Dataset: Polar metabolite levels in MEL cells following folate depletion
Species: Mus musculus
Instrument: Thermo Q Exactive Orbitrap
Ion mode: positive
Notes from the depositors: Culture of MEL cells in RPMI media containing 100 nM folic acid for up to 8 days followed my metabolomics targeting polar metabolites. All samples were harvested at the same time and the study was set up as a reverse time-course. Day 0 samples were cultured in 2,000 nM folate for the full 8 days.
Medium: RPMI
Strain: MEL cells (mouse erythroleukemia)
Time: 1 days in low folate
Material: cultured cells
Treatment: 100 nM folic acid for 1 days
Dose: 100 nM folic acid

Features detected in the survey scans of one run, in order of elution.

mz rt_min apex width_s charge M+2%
184.007 10.25 2.4e5 16 - -
572.067 10.25 2.0e5 11 - -
946.149 10.25 1.9e5 11 - -
181.083 10.25 1.8e5 14 - -
258.037 10.25 1.6e5 11 - -
536.165 10.25 1.0e5 25 - -
84.056 10.25 9.4e4 9 - -
330.263 10.25 9.4e4 7 - -
345.140 10.25 9.3e4 19 - -
327.129 10.25 9.2e4 7 - -
158.081 10.25 8.9e4 44 - -
275.135 10.25 8.4e4 7 - -
423.039 10.25 6.9e4 16 - -
432.237 10.25 6.8e4 14 - -
400.254 10.25 6.7e4 23 - -
526.430 10.25 6.0e4 80 - -
374.041 10.27 1.7e5 13 - -
405.009 10.29 5.1e5 13 1 2
144.066 10.29 3.0e5 23 - -
755.141 10.29 2.6e5 14 1 -
88.076 10.29 2.1e5 113 - -
646.041 10.29 1.9e5 14 - -
791.154 10.29 1.5e5 14 - -
112.050 10.29 1.4e5 14 - -
325.043 10.29 1.4e5 23 - -
318.045 10.29 1.4e5 9 - -
637.135 10.29 1.2e5 16 - -
178.043 10.29 1.1e5 9 - -
255.046 10.29 1.0e5 9 - -
344.206 10.29 1.0e5 166 - -
246.133 10.29 9.3e4 180 - -
70.065 10.29 9.1e4 30 - -
746.603 10.29 8.2e4 16 - -
312.058 10.29 7.8e4 14 - -
322.017 10.29 7.5e4 11 - -
254.175 10.29 7.0e4 7 - -
297.059 10.29 6.8e4 14 - -
268.103 10.29 6.5e4 7 - -
438.378 10.29 6.5e4 57 - -
297.242 10.29 6.2e4 7 - -
